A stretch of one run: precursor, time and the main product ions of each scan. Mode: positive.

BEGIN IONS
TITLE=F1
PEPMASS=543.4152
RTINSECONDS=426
117.090 73
133.085 173
177.113 100
309.189 73
337.106 72
419.225 60
436.784 60
509.991 67
527.279 62
534.218 55
534.883 999
535.385 582
535.887 175
536.385 100
537.360 404
537.862 157
538.369 65
541.410 67
END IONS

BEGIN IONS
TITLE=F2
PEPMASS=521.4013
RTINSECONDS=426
102.067 63
124.079 51
133.085 179
177.113 93
221.142 65
232.136 78
243.152 50
285.279 46
339.715 52
377.219 55
414.762 69
415.259 70
504.350 72
512.871 999
513.373 498
513.873 132
515.345 273
515.849 159
END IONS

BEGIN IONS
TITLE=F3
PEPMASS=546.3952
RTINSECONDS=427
133.087 139
276.160 60
285.280 86
289.162 62
297.242 64
327.763 66
337.102 232
367.201 62
534.883 283
535.385 450
535.887 84
536.379 88
537.362 180
537.859 191
538.370 86
543.396 881
543.899 999
544.397 440
END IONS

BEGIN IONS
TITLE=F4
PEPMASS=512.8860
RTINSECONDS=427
131.069 311
133.085 631
177.116 292
232.130 433
265.165 377
274.183 377
285.277 471
329.301 311
349.783 386
377.220 377
406.749 377
414.763 999
417.245 405
468.846 339
501.811 311
504.359 631
505.355 320
511.374 433
END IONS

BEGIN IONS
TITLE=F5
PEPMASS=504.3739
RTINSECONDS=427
133.084 125
155.096 93
177.113 206
188.102 95
209.137 93
221.138 184
243.149 107
265.162 149
285.273 123
395.720 97
406.247 135
493.332 365
493.837 402
494.341 107
501.315 103
501.847 999
502.351 609
502.853 165
END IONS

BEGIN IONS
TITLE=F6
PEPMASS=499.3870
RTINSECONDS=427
133.086 109
177.113 61
241.257 43
261.107 44
285.277 68
349.774 42
384.231 98
392.750 100
395.226 56
482.342 93
482.848 44
490.857 999
491.359 498
491.859 196
492.360 80
493.335 334
493.838 254
494.346 48
END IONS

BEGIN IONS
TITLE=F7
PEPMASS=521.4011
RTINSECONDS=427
133.088 229
177.115 59
197.228 92
285.277 61
317.701 58
414.762 59
415.753 51
417.739 56
441.399 51
482.253 79
512.870 999
513.372 474
513.871 206
514.381 73
515.350 406
515.852 147
516.359 66
519.311 69
END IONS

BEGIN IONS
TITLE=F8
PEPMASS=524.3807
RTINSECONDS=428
133.085 186
144.080 123
177.110 237
178.115 123
265.163 143
285.276 109
417.242 134
417.741 123
512.871 554
513.371 445
513.877 343
514.375 111
515.349 551
515.856 285
516.353 211
521.384 999
521.885 917
522.389 445
END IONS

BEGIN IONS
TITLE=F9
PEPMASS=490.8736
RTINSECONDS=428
133.088 999
177.111 777
203.116 363
221.135 777
232.137 464
240.117 403
241.252 414
285.279 646
295.691 474
350.274 393
377.210 393
384.235 686
384.735 555
392.746 353
482.342 858
482.841 727
488.316 635
489.303 343
END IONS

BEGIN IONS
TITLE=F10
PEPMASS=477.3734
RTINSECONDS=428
133.086 104
177.112 114
221.139 39
295.691 46
317.707 39
362.223 59
370.732 60
371.235 52
371.736 61
373.213 77
460.325 39
468.844 999
469.345 625
469.849 172
470.349 45
471.319 368
471.823 187
472.321 67
END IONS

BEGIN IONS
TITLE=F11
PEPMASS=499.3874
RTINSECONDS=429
133.084 259
177.115 125
254.146 115
261.118 158
276.158 72
298.170 74
333.191 89
362.223 69
384.242 100
392.747 146
482.343 144
490.856 999
491.361 887
491.857 251
492.357 134
493.338 613
493.838 278
494.330 110
END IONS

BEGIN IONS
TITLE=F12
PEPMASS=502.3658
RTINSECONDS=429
133.086 375
137.129 177
154.081 141
252.166 193
261.108 270
419.225 149
421.191 193
439.203 177
490.859 999
491.356 810
491.859 318
492.358 326
493.335 769
493.839 475
494.338 242
499.369 769
499.870 741
500.375 250
END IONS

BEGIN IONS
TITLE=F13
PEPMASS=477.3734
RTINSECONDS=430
133.086 95
232.127 94
298.172 61
349.777 61
362.217 67
370.732 69
371.245 76
371.790 63
373.218 70
373.710 57
373.738 60
460.824 61
468.844 999
469.348 369
469.852 292
471.324 451
471.822 155
472.324 141
END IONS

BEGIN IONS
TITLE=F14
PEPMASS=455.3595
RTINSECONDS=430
133.086 173
141.115 55
177.114 57
285.277 71
340.207 86
340.711 70
348.722 84
349.223 78
351.200 121
377.211 67
438.316 65
438.819 72
446.831 999
447.335 458
447.834 182
449.308 744
449.808 315
450.313 87
END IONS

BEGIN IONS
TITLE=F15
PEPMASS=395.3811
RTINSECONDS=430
82.945 345
105.068 494
129.069 481
131.084 605
132.087 345
133.102 444
139.987 308
145.101 999
152.014 308
159.119 802
175.143 469
187.148 568
195.123 333
227.182 518
255.210 456
275.266 345
277.304 382
365.249 345
END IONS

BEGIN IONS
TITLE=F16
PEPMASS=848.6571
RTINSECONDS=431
131.069 155
133.086 404
134.092 155
177.110 299
241.254 162
265.164 288
285.279 165
309.191 183
329.301 302
353.214 127
355.222 155
374.325 123
478.844 120
807.995 134
831.606 999
832.610 619
833.596 179
834.619 144
END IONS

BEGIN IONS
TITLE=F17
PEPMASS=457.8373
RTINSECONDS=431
133.088 157
141.164 127
177.111 116
210.111 160
232.133 138
265.162 127
348.724 152
351.199 284
351.693 295
437.243 125
438.320 192
446.831 579
447.333 739
447.832 344
449.311 999
449.810 314
455.345 328
455.852 198
END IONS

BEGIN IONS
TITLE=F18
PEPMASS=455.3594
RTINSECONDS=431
117.090 112
133.084 124
243.148 93
243.180 63
298.167 95
340.710 114
348.723 106
351.200 100
351.703 83
438.317 77
446.831 999
447.331 451
447.833 185
448.330 63
449.310 532
449.811 288
450.312 116
453.315 73
END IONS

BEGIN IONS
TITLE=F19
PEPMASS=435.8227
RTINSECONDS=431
124.079 78
133.084 135
177.112 107
221.137 98
276.152 64
285.280 71
329.185 240
329.688 103
333.182 74
416.808 67
424.820 227
425.320 377
425.818 177
427.296 999
427.799 451
428.300 127
433.332 85
433.828 114
END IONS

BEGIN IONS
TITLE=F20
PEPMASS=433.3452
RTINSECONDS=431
133.090 102
177.112 130
210.115 97
221.140 93
232.123 102
233.069 95
276.153 119
308.147 119
318.187 153
326.706 139
329.187 285
416.802 139
424.816 842
425.319 506
425.824 115
427.295 999
427.798 502
428.300 102
END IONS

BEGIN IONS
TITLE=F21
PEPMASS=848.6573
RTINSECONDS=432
97.101 121
117.090 133
133.085 294
177.113 151
221.138 185
241.247 97
265.167 100
285.280 433
286.284 254
309.189 194
329.303 239
543.958 130
547.325 115
743.585 109
831.602 999
832.602 557
833.606 263
845.531 100
END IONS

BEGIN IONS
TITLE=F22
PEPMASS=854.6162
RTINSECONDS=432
121.102 302
145.108 316
200.025 355
224.050 316
309.149 316
368.189 316
404.299 408
483.376 302
503.288 302
514.123 302
529.251 302
576.923 316
585.850 328
624.642 316
631.184 328
707.309 316
850.637 763
851.642 999
END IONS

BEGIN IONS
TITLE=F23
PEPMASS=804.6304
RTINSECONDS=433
133.086 171
177.111 123
205.142 104
221.136 139
265.165 112
285.278 198
311.189 129
312.187 112
329.304 133
441.276 96
547.404 296
548.412 98
591.354 121
787.580 999
788.582 441
789.571 127
790.591 98
802.522 102
END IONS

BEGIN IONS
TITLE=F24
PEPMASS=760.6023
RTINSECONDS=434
105.037 67
117.093 56
133.085 283
134.092 71
177.112 295
219.122 71
221.135 153
265.163 168
283.181 73
285.278 172
309.192 86
329.307 184
397.240 55
417.364 59
743.549 999
744.552 496
745.557 155
757.502 94
END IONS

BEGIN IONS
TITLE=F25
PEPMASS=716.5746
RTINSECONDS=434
89.057 56
133.085 280
177.112 239
178.118 94
221.140 118
265.164 93
285.279 89
309.189 105
329.305 192
337.108 58
353.220 74
365.136 74
373.322 58
485.287 77
503.306 233
699.525 999
700.528 451
701.531 112
END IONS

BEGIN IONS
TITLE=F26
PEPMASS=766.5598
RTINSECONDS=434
221.146 183
272.166 225
286.283 175
310.202 175
354.218 183
365.138 433
387.188 191
428.161 183
449.299 366
450.182 183
472.348 191
515.147 191
744.095 183
746.542 216
762.583 999
762.677 191
763.582 516
764.583 450
END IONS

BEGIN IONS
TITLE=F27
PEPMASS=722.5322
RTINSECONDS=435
107.087 164
113.133 178
230.144 157
282.180 171
285.282 185
309.943 191
363.124 178
381.105 534
391.275 164
441.295 157
457.791 164
462.889 198
493.779 171
685.481 164
702.528 294
718.561 999
719.563 616
720.567 198
END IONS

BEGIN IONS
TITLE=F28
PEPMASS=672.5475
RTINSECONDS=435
117.088 43
131.070 41
133.086 114
163.074 58
177.111 212
221.138 83
265.163 81
285.279 154
286.277 52
329.306 92
353.221 68
365.145 40
373.328 68
459.279 105
460.291 38
655.497 999
656.500 475
657.506 77
END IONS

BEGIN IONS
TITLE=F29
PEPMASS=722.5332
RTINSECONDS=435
143.086 289
175.116 302
243.146 315
360.783 263
381.109 394
431.311 276
465.361 289
483.357 289
544.352 276
569.412 276
644.608 276
669.423 276
685.888 276
701.529 289
718.555 999
719.079 289
719.559 906
720.437 276
END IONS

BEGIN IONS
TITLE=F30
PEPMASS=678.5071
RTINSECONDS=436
128.956 35
181.091 34
213.121 31
337.012 31
337.103 659
338.109 155
355.215 32
365.135 999
366.140 178
367.142 96
499.317 31
517.049 35
657.505 59
658.507 62
674.524 224
675.542 180
676.103 35
676.543 39
END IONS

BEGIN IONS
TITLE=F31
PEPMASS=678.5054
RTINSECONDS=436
105.037 35
135.104 31
205.153 52
227.180 31
319.115 31
337.104 627
338.107 128
339.108 31
364.717 31
365.136 999
366.140 243
367.146 34
574.147 34
657.507 35
658.515 50
659.509 42
674.531 54
675.532 85
END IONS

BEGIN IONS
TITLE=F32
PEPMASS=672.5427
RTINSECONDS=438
133.087 522
134.087 200
163.075 217
215.143 217
228.128 200
285.281 356
286.283 217
329.299 269
337.144 209
343.146 200
349.155 235
361.281 226
516.904 226
649.428 209
652.965 235
655.499 999
656.499 565
657.509 287
END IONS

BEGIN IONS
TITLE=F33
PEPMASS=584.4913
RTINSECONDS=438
133.085 44
177.113 72
197.224 30
221.139 92
241.253 38
265.163 65
283.201 32
285.279 126
329.304 73
353.217 43
371.228 138
523.420 37
567.446 999
568.448 295
569.450 63
570.461 32
END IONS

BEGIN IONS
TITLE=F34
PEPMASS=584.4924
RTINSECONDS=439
133.087 165
177.112 188
197.224 37
221.140 65
241.253 49
265.166 93
285.278 134
309.191 44
327.202 38
329.305 119
371.227 222
372.231 44
523.415 42
567.446 999
568.450 332
569.451 78
END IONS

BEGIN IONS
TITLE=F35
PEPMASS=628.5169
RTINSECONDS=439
133.086 205
172.933 67
221.138 102
283.260 94
285.275 135
309.183 94
323.091 70
329.305 183
353.227 67
415.251 197
416.258 119
495.583 86
567.350 67
567.449 86
611.471 999
612.474 401
613.480 124
614.490 86
END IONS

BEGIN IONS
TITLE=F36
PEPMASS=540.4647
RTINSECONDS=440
133.086 140
177.112 139
221.138 78
285.277 75
327.201 174
329.304 79
330.306 31
523.421 999
524.424 327
525.427 60
END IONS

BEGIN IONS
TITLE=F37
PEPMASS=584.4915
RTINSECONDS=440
133.086 166
177.111 146
221.139 69
241.254 47
265.170 119
285.279 108
303.217 43
309.186 46
327.204 77
329.303 114
353.213 80
371.235 148
372.228 77
483.420 38
523.424 38
567.447 999
568.455 345
569.452 133
END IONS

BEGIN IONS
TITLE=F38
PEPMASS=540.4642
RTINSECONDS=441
133.086 178
177.112 195
221.141 92
265.166 50
283.175 31
285.279 162
286.279 40
327.202 263
329.303 90
523.420 999
524.424 249
525.426 64
END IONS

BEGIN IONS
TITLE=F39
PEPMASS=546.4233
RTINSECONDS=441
123.992 393
190.940 311
210.883 344
283.262 246
293.944 344
337.105 573
338.106 999
465.807 360
504.748 311
505.293 328
509.499 328
526.417 377
534.331 344
543.451 229
END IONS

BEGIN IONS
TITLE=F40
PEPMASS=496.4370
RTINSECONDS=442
133.086 141
134.087 31
177.112 217
221.139 60
265.165 43
283.174 214
284.181 50
285.279 108
286.281 32
329.309 45
413.323 37
414.334 35
479.394 999
480.396 289
481.399 68
END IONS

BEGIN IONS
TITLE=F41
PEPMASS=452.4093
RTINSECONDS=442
133.086 138
177.112 85
197.227 34
221.135 37
239.149 283
241.254 34
285.278 118
329.305 31
391.346 40
435.369 999
436.370 308
437.376 69
END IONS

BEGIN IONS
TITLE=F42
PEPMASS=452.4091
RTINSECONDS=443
111.117 32
125.133 33
133.085 318
177.111 130
239.149 285
240.151 37
241.255 33
285.280 110
329.304 47
391.342 62
435.368 999
436.372 329
437.381 54
END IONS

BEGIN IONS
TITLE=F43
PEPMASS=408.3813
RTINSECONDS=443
107.067 35
133.085 230
134.088 39
177.111 68
195.123 354
196.125 49
285.277 76
329.300 50
391.342 999
392.345 370
393.345 47
END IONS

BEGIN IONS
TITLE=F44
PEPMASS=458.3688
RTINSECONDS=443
105.035 999
107.091 923
135.079 807
142.120 730
147.050 807
151.145 961
253.207 769
294.216 884
297.181 845
311.190 769
317.171 807
367.666 769
418.287 961
423.382 999
431.674 961
434.074 845
439.268 807
449.250 923
END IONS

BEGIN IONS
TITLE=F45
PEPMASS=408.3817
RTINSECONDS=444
113.133 57
117.092 164
118.093 57
127.147 59
133.085 337
177.112 57
195.124 593
285.272 128
317.203 59
329.312 64
331.262 69
347.322 55
365.134 69
390.767 64
391.339 999
392.347 195
393.346 119
405.759 64
END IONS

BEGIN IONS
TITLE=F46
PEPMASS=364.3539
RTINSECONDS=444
105.035 78
106.037 75
127.147 86
133.086 271
139.146 75
151.097 999
152.102 136
163.074 268
165.081 128
174.078 96
177.142 89
197.227 125
285.278 100
333.205 103
347.314 885
348.314 107
349.322 132
351.160 78
END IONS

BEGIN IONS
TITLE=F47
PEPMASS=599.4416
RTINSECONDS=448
127.073 96
179.117 128
212.123 96
239.154 92
239.203 101
261.110 399
281.145 124
309.277 999
315.107 110
363.230 101
365.138 889
366.140 101
445.255 96
532.288 115
564.360 202
588.848 105
590.908 234
595.346 101
END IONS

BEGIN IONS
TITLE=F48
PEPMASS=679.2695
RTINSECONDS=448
99.042 34
103.915 31
141.109 34
175.113 33
197.119 33
279.112 41
337.103 667
338.107 134
339.106 73
349.274 33
365.136 999
365.186 68
366.029 41
366.139 278
367.139 41
457.349 54
676.464 33
677.407 36
END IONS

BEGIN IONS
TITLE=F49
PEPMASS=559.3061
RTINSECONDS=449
107.013 339
142.936 626
178.094 389
188.107 406
195.062 339
289.170 373
298.214 373
309.284 999
310.282 593
364.243 440
387.247 373
391.276 373
411.318 356
480.329 389
480.417 356
488.777 406
498.487 373
557.342 559
END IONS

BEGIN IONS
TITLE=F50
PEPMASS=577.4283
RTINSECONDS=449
233.073 151
261.109 424
262.110 151
295.189 112
309.215 117
309.279 999
310.282 147
337.104 930
338.109 272
365.136 554
366.134 415
368.162 125
437.238 130
568.895 406
569.408 151
569.902 190
571.877 277
575.256 130
END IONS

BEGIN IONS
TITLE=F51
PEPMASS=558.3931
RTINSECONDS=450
111.076 94
123.042 94
223.931 94
224.053 87
254.141 90
309.278 999
310.281 275
391.201 90
414.744 98
546.885 369
547.389 311
547.890 185
549.359 177
549.860 181
550.360 138
555.399 550
555.900 601
556.403 510
END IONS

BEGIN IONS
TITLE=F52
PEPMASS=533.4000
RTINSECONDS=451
102.067 92
121.104 109
295.688 88
309.279 999
310.281 405
435.365 224
452.392 303
453.457 95
457.346 150
511.030 105
524.867 585
525.368 442
525.880 150
526.372 177
526.884 92
527.344 398
531.360 279
531.393 112
END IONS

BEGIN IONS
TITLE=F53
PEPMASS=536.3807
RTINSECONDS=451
101.061 108
133.084 91
177.111 246
309.277 999
310.280 364
311.284 91
337.101 141
393.209 130
457.349 298
485.292 83
524.866 138
525.370 304
526.870 113
527.344 292
528.351 138
533.387 201
533.887 323
534.384 121
END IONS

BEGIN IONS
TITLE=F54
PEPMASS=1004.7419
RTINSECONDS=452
99.042 65
133.099 87
206.191 78
216.147 74
280.126 68
282.113 93
309.278 999
310.283 264
311.284 158
365.130 96
414.206 74
513.172 90
546.358 81
799.081 68
861.697 71
876.922 78
987.680 81
989.674 68
END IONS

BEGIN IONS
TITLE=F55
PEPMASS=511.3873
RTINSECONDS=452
95.085 123
99.086 87
144.077 78
147.115 81
265.247 178
309.277 999
310.285 323
311.285 145
345.656 84
393.213 81
427.820 81
438.955 84
477.418 94
502.855 511
503.365 268
504.560 103
505.333 333
505.838 268
END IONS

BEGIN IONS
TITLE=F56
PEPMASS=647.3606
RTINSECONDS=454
105.076 93
149.053 79
195.062 97
265.103 79
281.973 83
287.141 83
291.189 79
303.123 86
303.695 97
307.145 93
337.105 999
338.110 126
365.134 101
391.269 126
527.394 205
528.393 108
567.465 83
577.794 90
END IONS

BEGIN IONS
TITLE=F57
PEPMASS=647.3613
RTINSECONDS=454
117.092 140
131.085 119
133.087 140
142.943 130
198.977 140
222.078 119
244.130 146
265.099 281
283.116 205
315.209 157
331.165 130
337.104 999
338.109 119
342.775 146
470.768 135
527.308 124
527.388 702
543.380 297
END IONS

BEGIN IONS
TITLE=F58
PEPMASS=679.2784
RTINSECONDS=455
141.121 34
240.154 37
335.241 34
337.105 684
338.106 195
347.261 40
359.228 52
365.135 999
365.204 36
366.141 282
400.274 33
470.992 30
509.319 36
676.449 34
677.476 38
END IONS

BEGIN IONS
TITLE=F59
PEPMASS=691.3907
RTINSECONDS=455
121.100 155
142.943 192
195.062 178
221.137 192
227.126 163
239.086 614
258.084 155
347.267 289
365.137 999
366.140 244
381.112 170
571.415 696
571.489 170
572.431 200
611.478 163
681.481 185
683.421 170
689.474 163
END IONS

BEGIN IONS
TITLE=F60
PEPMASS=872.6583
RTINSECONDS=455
107.087 79
109.102 145
119.082 79
163.076 69
252.906 72
282.150 82
283.005 72
309.280 999
310.285 299
398.246 79
408.978 72
441.353 138
652.761 76
735.404 122
768.972 89
855.607 131
856.602 79
857.603 138
END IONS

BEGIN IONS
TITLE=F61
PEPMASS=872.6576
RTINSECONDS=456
95.085 59
111.112 62
133.091 59
177.107 81
219.122 57
261.108 57
309.280 999
310.282 141
311.274 106
333.256 62
353.309 79
397.217 55
503.145 55
692.365 53
855.601 150
856.613 185
857.603 136
869.449 95
END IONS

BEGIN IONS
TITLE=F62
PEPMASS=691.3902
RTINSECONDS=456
124.121 171
125.935 145
156.076 139
219.163 145
265.162 139
284.127 164
287.138 139
289.102 139
294.977 158
303.182 139
347.196 139
365.133 683
391.281 209
401.234 139
515.860 158
571.417 999
572.429 348
573.422 145
END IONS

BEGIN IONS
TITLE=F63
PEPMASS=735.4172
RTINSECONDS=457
131.012 227
135.118 216
151.030 340
208.918 237
281.092 237
285.247 237
316.194 216
353.212 216
365.144 422
372.167 237
419.236 216
463.235 237
471.536 247
531.206 237
615.442 999
616.446 391
633.458 360
634.461 268
END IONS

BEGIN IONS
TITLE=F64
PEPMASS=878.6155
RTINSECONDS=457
141.112 687
149.070 749
251.129 780
265.000 624
295.025 718
309.320 749
310.287 624
324.150 624
366.150 780
396.073 655
516.307 718
661.702 687
753.191 936
790.856 968
814.482 749
874.630 999
875.385 780
875.650 874
END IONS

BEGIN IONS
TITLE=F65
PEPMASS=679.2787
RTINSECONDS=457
337.105 559
338.105 102
338.163 32
364.184 33
365.136 999
366.140 163
367.144 91
END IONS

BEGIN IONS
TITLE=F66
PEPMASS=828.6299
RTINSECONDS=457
100.046 48
107.089 52
116.081 48
121.100 48
135.114 117
175.108 54
231.200 73
255.210 48
303.113 48
309.279 999
310.280 305
311.292 100
335.295 56
691.358 82
700.335 50
811.584 132
812.568 61
826.435 56
END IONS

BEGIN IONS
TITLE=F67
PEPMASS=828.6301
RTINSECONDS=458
91.055 38
95.087 33
166.132 31
265.177 34
309.279 999
310.282 183
311.287 46
353.305 32
811.571 138
812.579 84
813.568 36
825.431 34
END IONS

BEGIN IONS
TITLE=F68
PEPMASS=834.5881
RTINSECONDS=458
131.069 439
188.989 420
269.715 480
291.199 519
294.189 480
309.279 999
310.282 420
311.290 420
321.224 420
339.221 459
339.294 459
340.981 459
551.291 480
568.700 480
814.562 539
830.615 539
831.628 839
832.601 919
END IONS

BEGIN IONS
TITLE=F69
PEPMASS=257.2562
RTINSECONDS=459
103.075 718
109.101 289
111.081 289
117.089 671
121.103 328
125.095 413
131.105 569
139.111 335
145.123 515
153.125 304
163.075 999
163.148 390
164.077 320
167.143 429
173.155 304
187.171 710
201.182 429
219.209 492
END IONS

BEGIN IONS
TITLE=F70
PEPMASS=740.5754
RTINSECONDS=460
93.071 70
109.100 73
135.118 76
173.152 143
177.111 70
265.161 121
288.170 70
293.933 80
297.229 83
309.278 999
310.279 363
327.160 76
337.097 95
398.324 76
722.429 73
723.520 162
724.519 220
725.554 76
END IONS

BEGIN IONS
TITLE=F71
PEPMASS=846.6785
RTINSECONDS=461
115.113 412
127.044 381
135.086 365
173.151 999
231.191 381
232.194 381
249.212 365
271.232 412
299.183 381
347.281 507
441.216 444
505.258 381
510.289 428
592.899 365
715.530 365
829.634 396
830.631 365
843.634 428
END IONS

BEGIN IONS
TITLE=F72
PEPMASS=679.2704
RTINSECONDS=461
105.039 34
178.118 34
309.278 61
310.278 36
337.107 597
337.167 34
338.106 119
365.136 999
366.139 309
366.215 35
439.230 32
677.487 39
END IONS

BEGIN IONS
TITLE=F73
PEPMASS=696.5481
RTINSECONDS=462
133.087 197
147.118 102
165.170 102
263.240 94
266.109 94
266.161 94
309.279 999
310.284 256
353.075 94
381.113 185
382.124 90
415.253 110
441.233 90
530.409 106
596.365 102
679.505 177
680.508 106
681.510 90
END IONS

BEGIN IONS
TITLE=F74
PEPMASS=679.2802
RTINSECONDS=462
309.270 36
310.285 36
337.105 697
338.104 171
339.110 48
365.137 999
366.140 332
367.141 67
441.222 49
END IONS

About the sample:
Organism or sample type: Homo sapiens
MS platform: maXis
Study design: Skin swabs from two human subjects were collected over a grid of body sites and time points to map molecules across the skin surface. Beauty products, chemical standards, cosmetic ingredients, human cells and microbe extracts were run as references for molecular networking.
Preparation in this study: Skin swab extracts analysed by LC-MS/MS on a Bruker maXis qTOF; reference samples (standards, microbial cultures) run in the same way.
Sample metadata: material: skin swab
Title: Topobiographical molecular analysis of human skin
